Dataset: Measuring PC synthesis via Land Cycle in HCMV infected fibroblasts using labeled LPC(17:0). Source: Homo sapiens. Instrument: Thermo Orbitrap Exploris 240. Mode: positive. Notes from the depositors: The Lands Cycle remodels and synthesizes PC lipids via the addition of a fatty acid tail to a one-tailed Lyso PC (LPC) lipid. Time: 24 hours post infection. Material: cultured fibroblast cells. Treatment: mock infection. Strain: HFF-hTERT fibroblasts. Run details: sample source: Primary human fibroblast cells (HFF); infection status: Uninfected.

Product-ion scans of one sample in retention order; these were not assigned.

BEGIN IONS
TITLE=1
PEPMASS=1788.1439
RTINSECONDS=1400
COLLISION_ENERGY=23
185.5594 21
202.0778 100
266.0644 22
269.2475 24
373.5526 23
958.3824 22
1157.3982 26
1364.6981 22
1628.7902 23
1654.9094 23
1756.5071 25
END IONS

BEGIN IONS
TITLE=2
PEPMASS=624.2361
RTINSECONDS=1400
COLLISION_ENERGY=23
104.8602 14
105.0506 13
202.0773 100
228.9619 27
229.7563 14
460.6953 15
END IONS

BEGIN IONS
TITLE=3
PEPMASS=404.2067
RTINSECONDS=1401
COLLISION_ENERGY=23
115.0153 16
130.1132 18
202.0774 100
208.9335 16
215.2655 18
358.3006 19
END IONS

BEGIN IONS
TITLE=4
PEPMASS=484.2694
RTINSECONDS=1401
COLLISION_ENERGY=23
202.0779 100
367.1421 25
447.5132 26
484.2762 73
END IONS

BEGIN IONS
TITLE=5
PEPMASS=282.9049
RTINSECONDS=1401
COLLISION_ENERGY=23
70.0610 21
84.9952 19
144.1823 20
162.0305 20
202.0779 100
203.0844 19
218.9150 24
END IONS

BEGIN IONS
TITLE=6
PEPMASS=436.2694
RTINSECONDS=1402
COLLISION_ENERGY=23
82.0295 49
88.9781 52
167.0930 43
228.9667 100
355.0187 45
406.4880 43
END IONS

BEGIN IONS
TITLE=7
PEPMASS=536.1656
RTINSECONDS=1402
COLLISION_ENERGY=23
102.1381 46
106.8645 50
128.0035 41
222.8649 56
228.9599 63
281.0517 61
287.8299 46
299.0619 100
311.7382 44
360.7466 43
END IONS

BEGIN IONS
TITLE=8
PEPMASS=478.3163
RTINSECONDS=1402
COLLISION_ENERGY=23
53.3867 82
74.8842 100
88.8354 86
116.3981 90
130.6461 92
468.7298 81
END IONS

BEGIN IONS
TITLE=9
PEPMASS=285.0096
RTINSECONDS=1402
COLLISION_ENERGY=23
62.9521 80
191.9278 100
END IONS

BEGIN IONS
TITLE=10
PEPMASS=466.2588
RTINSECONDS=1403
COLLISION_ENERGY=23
191.7791 56
228.9661 100
250.8009 52
261.2459 60
310.7660 55
328.7183 58
END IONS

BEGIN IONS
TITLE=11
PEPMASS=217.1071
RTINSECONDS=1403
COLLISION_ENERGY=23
92.0347 34
155.0708 42
202.0656 70
217.1060 100
END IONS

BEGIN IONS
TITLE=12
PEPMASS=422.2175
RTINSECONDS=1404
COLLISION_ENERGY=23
83.9109 50
88.9781 66
228.9656 100
262.7652 49
265.0645 48
290.8419 60
353.0310 54
363.9783 65
END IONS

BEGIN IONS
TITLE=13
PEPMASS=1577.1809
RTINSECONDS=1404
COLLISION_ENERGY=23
160.8184 80
291.1721 81
354.9232 75
372.0621 97
463.4509 100
743.7819 80
874.0023 89
1179.9421 82
1392.0759 100
END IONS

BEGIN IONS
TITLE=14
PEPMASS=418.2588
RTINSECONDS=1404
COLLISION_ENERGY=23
58.9181 67
83.0220 61
134.0793 65
183.7956 65
197.2320 64
228.9610 100
228.9727 86
251.8583 73
END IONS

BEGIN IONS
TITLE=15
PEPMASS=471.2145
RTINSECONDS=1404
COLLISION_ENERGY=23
67.9724 17
88.0521 17
228.9628 48
301.6825 16
334.0097 18
471.2145 100
END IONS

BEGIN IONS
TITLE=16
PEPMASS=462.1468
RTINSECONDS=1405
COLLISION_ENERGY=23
76.0237 16
143.8818 15
152.8046 16
168.1924 16
197.0245 14
228.9607 100
228.9760 30
459.3259 15
END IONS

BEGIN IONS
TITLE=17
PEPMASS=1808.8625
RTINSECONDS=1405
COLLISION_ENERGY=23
202.0890 100
228.9670 82
261.4623 56
267.8672 65
300.8116 63
399.7470 68
478.0979 71
738.7533 61
784.4411 54
1161.1235 61
1226.9543 57
1238.4233 60
1505.3711 55
END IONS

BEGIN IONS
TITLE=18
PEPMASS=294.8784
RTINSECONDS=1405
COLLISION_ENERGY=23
115.0351 82
157.9306 66
164.9210 100
287.2447 61
END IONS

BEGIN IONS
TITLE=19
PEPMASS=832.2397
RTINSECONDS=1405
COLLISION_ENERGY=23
221.0847 17
225.0429 11
228.9638 20
239.0954 19
281.0503 12
299.0626 35
355.0696 100
359.0288 13
388.9311 10
415.0369 16
429.0883 15
662.0847 10
742.8588 10
745.4604 9
END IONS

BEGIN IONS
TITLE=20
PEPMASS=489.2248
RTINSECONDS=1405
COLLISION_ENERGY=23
113.8713 6
217.7726 5
324.0709 5
334.9464 5
342.3393 5
344.3079 6
370.7865 5
447.4290 5
489.2255 100
END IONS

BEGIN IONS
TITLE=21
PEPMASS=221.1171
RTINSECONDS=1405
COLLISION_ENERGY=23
60.9688 8
70.9052 7
90.9764 35
148.8173 7
221.1172 100
END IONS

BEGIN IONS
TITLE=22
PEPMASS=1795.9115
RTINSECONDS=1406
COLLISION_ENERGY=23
157.8365 74
163.3571 86
221.3150 74
228.9611 84
331.2713 86
606.4153 100
721.3138 86
1258.0575 87
END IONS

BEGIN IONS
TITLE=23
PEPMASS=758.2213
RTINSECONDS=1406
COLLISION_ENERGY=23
149.0451 14
167.0556 9
221.0843 19
225.0435 9
228.9673 9
239.0950 14
281.0509 50
299.0617 100
341.0183 15
355.0698 41
359.0291 30
415.0363 48
429.0885 62
503.1085 51
END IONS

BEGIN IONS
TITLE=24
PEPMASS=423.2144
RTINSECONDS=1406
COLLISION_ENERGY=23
60.0043 6
74.9121 5
100.1139 5
123.8880 7
141.9655 5
228.9639 14
282.3448 7
423.2141 100
END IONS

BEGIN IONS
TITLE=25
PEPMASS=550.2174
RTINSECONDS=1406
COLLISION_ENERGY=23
71.9215 80
130.9453 92
163.2036 79
165.9683 100
228.9675 89
275.9125 74
365.9403 91
390.0433 84
399.2033 84
END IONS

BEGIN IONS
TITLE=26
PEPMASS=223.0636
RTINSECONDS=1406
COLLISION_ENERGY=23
51.0069 29
108.9337 29
126.1314 28
135.8855 32
173.2050 27
223.0636 100
END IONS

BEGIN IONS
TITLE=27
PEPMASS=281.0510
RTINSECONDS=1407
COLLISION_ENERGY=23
55.9084 25
70.8827 28
88.8636 30
122.8384 29
129.0658 32
182.0284 29
186.0780 28
281.0508 100
END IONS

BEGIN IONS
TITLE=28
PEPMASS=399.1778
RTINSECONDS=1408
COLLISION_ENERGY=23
60.9024 2
93.8619 2
216.8470 2
228.9618 2
399.1777 100
END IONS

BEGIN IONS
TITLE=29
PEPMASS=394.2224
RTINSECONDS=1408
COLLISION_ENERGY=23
88.9782 100
101.9485 65
107.9529 63
151.0864 72
378.9697 71
END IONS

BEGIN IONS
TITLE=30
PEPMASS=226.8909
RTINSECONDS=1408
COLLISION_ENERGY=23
51.9519 77
96.9263 83
108.0141 69
110.0857 72
113.0474 69
179.8407 73
226.8907 100
END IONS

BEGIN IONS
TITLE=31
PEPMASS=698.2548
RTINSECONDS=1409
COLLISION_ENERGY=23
77.9008 81
112.1185 67
168.1449 83
228.9591 99
274.9790 75
438.7773 100
554.9008 80
END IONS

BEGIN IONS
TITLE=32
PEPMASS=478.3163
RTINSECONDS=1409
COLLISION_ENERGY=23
65.9353 51
70.0260 47
87.0534 50
202.0889 100
228.9667 63
250.0993 52
273.2515 47
273.8983 46
323.3878 60
END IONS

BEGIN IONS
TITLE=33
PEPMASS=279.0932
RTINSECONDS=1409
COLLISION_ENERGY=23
76.9621 4
81.0666 3
106.1128 4
138.8942 4
145.9625 4
228.9641 5
279.0931 100
END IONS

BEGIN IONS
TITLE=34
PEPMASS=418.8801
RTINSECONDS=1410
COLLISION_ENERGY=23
50.0609 75
86.8906 80
202.0889 100
228.9596 85
228.9720 84
END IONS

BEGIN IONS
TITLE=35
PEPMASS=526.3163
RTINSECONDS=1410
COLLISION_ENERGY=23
67.0022 28
68.0255 26
85.9962 24
133.9909 23
228.9580 100
228.9736 80
495.4190 27
END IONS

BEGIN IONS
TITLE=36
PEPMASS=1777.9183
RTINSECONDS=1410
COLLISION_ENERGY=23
152.1887 14
159.6466 12
226.9572 13
228.9655 100
235.9325 13
259.6636 14
534.2783 12
539.0992 15
558.8167 13
734.3041 15
922.1107 15
1279.6865 14
1297.2032 14
1433.7955 19
END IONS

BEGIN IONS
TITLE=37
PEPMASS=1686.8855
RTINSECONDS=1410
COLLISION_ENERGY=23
214.1205 24
228.9627 100
256.3645 28
334.6639 24
394.2787 26
509.5721 27
570.5445 26
690.9207 30
736.5045 26
824.7918 26
890.9224 27
993.0272 27
1309.6060 26
1505.4481 29
END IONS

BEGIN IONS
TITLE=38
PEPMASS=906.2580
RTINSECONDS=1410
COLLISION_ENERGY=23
348.2013 35
355.0694 100
364.9538 30
429.0891 80
462.4740 30
END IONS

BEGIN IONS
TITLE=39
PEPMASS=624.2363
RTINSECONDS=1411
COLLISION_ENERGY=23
88.9782 68
228.9605 100
276.2486 50
474.4639 56
END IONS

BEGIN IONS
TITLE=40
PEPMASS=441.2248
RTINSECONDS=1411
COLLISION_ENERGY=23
69.9785 3
87.8808 3
98.0892 3
122.0538 3
166.8857 3
187.1249 3
198.0406 3
228.9652 12
236.1943 3
239.1503 3
441.2244 100
END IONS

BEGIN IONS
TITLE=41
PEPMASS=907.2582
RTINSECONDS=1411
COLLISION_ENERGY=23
96.0764 18
107.9667 19
139.8340 14
202.0890 26
228.9695 100
280.0125 16
281.3395 14
355.0687 21
566.5441 17
608.9825 16
629.2244 16
715.4511 15
END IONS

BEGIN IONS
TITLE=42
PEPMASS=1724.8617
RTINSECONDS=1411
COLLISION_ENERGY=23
164.6384 84
185.5978 86
207.5658 79
233.4765 84
303.9219 85
367.8251 85
374.9959 88
375.1841 85
384.5459 92
481.9987 84
551.6932 79
806.2518 100
1131.6522 91
1321.8411 96
END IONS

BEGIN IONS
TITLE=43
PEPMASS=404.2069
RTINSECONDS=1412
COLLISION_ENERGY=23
201.7682 50
228.9668 100
272.8487 48
319.8730 56
END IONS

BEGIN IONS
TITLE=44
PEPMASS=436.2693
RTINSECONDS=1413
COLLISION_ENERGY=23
53.0626 72
62.0879 65
155.8035 70
228.9580 100
228.9696 94
240.0691 84
368.3261 73
431.4718 69
END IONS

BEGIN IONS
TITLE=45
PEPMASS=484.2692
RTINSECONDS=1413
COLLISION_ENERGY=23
221.1452 42
228.9631 45
244.3027 45
318.1103 39
351.2207 44
484.2730 100
END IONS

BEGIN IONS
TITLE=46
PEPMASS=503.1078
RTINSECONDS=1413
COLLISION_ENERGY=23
149.0451 25
202.0658 48
281.0500 29
299.0613 100
328.9862 26
415.0367 47
END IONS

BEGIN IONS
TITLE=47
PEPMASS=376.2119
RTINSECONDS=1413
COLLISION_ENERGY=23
60.8996 83
75.0421 100
112.9739 87
141.9826 77
254.8570 77
339.3199 79
346.9901 98
END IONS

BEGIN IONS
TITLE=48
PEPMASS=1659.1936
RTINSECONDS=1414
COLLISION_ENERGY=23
185.8026 73
192.7966 74
228.9641 100
323.1836 78
495.8288 74
543.1910 87
558.5443 99
1162.8591 90
1448.9775 82
END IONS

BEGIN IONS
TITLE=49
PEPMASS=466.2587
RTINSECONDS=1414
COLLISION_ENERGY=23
228.9654 100
238.0157 66
260.9928 73
345.6556 61
411.2629 66
END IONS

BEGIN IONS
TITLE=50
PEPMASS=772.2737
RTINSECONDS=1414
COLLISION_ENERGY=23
80.9481 24
107.9670 21
111.0501 14
204.8174 16
204.8718 14
228.9697 100
281.2323 14
322.7405 15
429.0711 16
613.9822 15
END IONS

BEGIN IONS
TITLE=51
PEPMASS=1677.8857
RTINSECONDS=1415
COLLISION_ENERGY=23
167.7365 18
193.3138 19
202.0774 100
212.1070 17
228.4999 23
237.7134 18
252.6786 18
407.1559 21
765.6810 22
1111.3987 20
1317.5048 29
1321.5858 21
END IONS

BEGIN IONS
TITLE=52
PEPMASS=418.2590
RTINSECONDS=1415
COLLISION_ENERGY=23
93.9403 19
164.1496 21
202.0776 100
214.9490 19
228.9684 25
271.0571 20
352.6711 24
END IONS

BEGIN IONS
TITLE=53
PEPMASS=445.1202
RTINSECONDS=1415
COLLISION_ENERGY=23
51.8967 14
99.8681 17
124.9250 14
149.1544 16
202.0777 85
228.9619 100
247.2823 15
END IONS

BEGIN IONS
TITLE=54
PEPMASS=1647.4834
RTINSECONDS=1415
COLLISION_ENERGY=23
168.2139 20
202.0779 100
202.2929 19
566.5981 22
915.5363 26
975.0018 23
1106.1108 25
END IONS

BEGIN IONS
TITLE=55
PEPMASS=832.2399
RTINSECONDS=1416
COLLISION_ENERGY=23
202.0777 57
228.9673 12
239.0947 11
281.0519 15
299.0624 29
355.0697 100
356.0688 9
415.0377 12
429.0900 18
589.0187 8
720.9965 9
END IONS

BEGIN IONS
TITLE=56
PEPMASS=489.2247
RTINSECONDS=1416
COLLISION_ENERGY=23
58.8932 4
91.9393 4
114.9348 5
154.0197 4
202.0781 28
228.9582 14
228.9738 14
235.9901 5
277.8430 4
427.9317 5
489.2246 100
END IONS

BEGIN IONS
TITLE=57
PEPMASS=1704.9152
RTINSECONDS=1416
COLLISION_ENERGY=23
166.0760 27
197.3698 26
202.0783 100
202.9842 27
214.1037 23
228.9681 48
277.6200 33
325.6628 28
1254.2881 29
END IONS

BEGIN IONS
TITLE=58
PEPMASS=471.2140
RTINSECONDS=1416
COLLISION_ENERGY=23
53.9905 18
88.9784 23
121.9123 20
126.8360 17
134.9788 18
180.9377 18
202.0778 100
228.9653 36
313.2269 17
430.3678 22
430.4500 19
444.0125 19
471.2143 80
END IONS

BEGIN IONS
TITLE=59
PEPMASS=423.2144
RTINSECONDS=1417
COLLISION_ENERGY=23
96.0104 7
126.9801 7
195.9908 7
202.0779 47
203.0821 7
278.0463 7
423.2139 100
END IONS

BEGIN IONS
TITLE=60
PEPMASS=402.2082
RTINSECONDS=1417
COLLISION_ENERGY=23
95.0660 14
109.9966 18
189.1072 14
202.0779 100
209.2245 16
221.1946 12
226.8778 14
228.9612 23
END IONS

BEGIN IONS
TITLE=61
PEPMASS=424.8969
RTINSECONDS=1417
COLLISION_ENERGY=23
65.0203 76
96.1121 78
99.0167 70
277.1273 85
374.9536 100
395.2668 91
END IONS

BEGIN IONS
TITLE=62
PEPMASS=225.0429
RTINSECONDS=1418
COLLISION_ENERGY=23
83.8880 17
90.1162 22
99.0771 19
103.1190 17
135.1132 22
214.8848 19
225.0430 100
END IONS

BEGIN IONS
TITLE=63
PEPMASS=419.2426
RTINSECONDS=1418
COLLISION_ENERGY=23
74.8857 58
164.2132 63
228.9660 100
END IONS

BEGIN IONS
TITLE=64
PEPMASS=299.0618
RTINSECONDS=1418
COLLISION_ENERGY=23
69.9862 39
197.1775 39
202.0657 100
225.1277 56
254.7411 41
END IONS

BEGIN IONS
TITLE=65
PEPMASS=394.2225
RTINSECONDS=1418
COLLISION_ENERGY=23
77.9275 86
86.9315 69
136.9173 78
228.9687 100
251.1731 65
277.7205 69
304.1603 70
348.7167 78
END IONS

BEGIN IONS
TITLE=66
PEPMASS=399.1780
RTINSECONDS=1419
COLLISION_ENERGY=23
74.1040 2
115.1496 2
137.1809 2
154.1962 2
224.9655 2
370.8818 2
399.1776 100
END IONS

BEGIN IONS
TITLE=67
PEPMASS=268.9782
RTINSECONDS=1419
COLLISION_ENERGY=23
107.0781 100
143.9024 89
162.8886 93
194.0793 87
210.9196 89
END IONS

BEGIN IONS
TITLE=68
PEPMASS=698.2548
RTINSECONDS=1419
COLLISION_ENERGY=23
76.6550 78
80.1210 72
89.2304 82
99.5053 72
102.0162 88
104.2299 81
241.4201 74
248.5813 71
369.1227 92
479.0000 100
END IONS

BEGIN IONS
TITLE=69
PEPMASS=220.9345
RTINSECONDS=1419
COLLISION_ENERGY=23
53.9144 18
90.9766 100
104.0919 21
END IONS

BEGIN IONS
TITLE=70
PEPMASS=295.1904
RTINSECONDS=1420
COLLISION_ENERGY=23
138.8413 80
164.9211 100
201.0700 88
209.1039 74
244.2095 87
268.0946 89
277.7109 84
END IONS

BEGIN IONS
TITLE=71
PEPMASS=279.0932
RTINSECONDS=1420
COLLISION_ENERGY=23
51.2063 4
54.3652 4
61.7745 4
87.3726 4
106.2026 4
148.1434 4
161.9105 4
183.2462 4
210.3069 4
279.0932 100
END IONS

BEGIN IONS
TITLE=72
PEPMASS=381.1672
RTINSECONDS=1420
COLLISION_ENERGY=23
75.9829 6
228.9717 9
328.4045 5
381.1672 100
END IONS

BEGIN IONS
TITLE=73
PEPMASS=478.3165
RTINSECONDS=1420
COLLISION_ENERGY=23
66.9611 88
97.9890 87
99.8997 96
136.1221 94
140.0370 100
161.0064 95
163.0108 89
306.0586 87
324.8037 98
368.8020 94
END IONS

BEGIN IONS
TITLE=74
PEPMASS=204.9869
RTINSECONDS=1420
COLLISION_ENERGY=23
46.8989 10
77.0953 10
77.0983 10
88.9780 10
106.9731 9
155.0357 10
167.9690 10
176.8945 13
202.0891 17
204.9871 100
END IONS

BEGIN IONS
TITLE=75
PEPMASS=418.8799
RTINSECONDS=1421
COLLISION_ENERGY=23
191.0234 75
228.9670 77
383.0103 72
387.1751 100
END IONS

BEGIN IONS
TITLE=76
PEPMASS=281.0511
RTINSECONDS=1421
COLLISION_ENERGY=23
202.0890 40
228.9594 100
228.9753 55
229.9632 19
281.0517 55
END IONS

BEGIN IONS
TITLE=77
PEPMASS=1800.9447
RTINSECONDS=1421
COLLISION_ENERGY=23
228.9586 100
228.9746 76
361.5924 25
364.8422 28
396.6762 22
473.6723 23
544.3831 26
567.0818 26
581.3759 23
597.8788 26
1556.9452 26
1699.1316 26
END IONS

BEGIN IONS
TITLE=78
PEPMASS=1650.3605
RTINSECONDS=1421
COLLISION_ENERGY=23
159.0186 81
253.4637 87
314.1819 88
355.6300 99
439.2684 89
592.3203 99
689.5744 100
726.0683 84
869.7208 88
1039.7841 94
1159.2528 98
END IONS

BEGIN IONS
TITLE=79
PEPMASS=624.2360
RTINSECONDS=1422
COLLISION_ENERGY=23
104.9119 64
130.1748 70
169.1949 54
202.0889 89
227.0311 56
228.9679 100
252.7196 61
END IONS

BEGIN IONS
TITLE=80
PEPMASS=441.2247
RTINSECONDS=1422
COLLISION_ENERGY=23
67.0717 3
228.9617 4
281.2152 3
313.8033 3
441.2242 100
END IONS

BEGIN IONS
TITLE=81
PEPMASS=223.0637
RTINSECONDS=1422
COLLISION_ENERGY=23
103.0240 23
108.8747 20
113.0819 18
223.0631 100
END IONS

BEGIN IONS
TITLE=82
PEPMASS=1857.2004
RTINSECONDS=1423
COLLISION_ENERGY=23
179.2213 78
221.7520 71
228.9648 87
229.0735 72
244.8863 65
1248.6865 83
1281.9512 82
1673.4816 85
1719.5681 100
1732.3176 90
END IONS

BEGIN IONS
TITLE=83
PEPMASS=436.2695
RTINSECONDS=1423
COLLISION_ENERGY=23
109.1184 78
124.1076 73
197.0930 76
228.9671 100
305.0908 82
355.1362 75
END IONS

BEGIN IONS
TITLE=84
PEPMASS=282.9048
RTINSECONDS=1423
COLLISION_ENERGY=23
140.0050 43
183.0881 43
204.7871 51
228.9549 48
228.9678 100
239.2147 44
263.2419 43
END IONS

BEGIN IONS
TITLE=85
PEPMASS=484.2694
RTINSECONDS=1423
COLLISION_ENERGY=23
87.0509 31
88.9783 40
228.9630 47
345.9810 42
484.2762 100
END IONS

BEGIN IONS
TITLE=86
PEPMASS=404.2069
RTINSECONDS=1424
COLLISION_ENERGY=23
72.9657 83
121.0258 76
148.0625 84
167.8845 95
320.0291 81
353.9421 100
END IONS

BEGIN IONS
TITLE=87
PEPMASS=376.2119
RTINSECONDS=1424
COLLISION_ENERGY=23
88.9781 100
127.0527 95
159.9302 80
233.0330 85
368.9241 87
END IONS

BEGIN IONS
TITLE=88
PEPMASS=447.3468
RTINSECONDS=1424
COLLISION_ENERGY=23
69.9915 46
103.0335 51
202.0889 100
429.1445 68
END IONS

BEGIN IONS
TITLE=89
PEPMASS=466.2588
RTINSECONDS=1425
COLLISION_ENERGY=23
80.0239 100
80.1030 88
228.9615 89
238.0597 86
END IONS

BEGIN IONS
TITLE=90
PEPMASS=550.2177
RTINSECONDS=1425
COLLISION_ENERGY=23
65.9159 35
194.0340 37
228.9696 100
351.6500 41
409.2961 40
411.3723 35
END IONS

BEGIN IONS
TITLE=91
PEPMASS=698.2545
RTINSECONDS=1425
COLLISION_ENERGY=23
98.9198 82
129.9894 84
158.9129 89
292.0960 82
431.0803 99
499.9355 86
509.6950 100
627.0294 92
END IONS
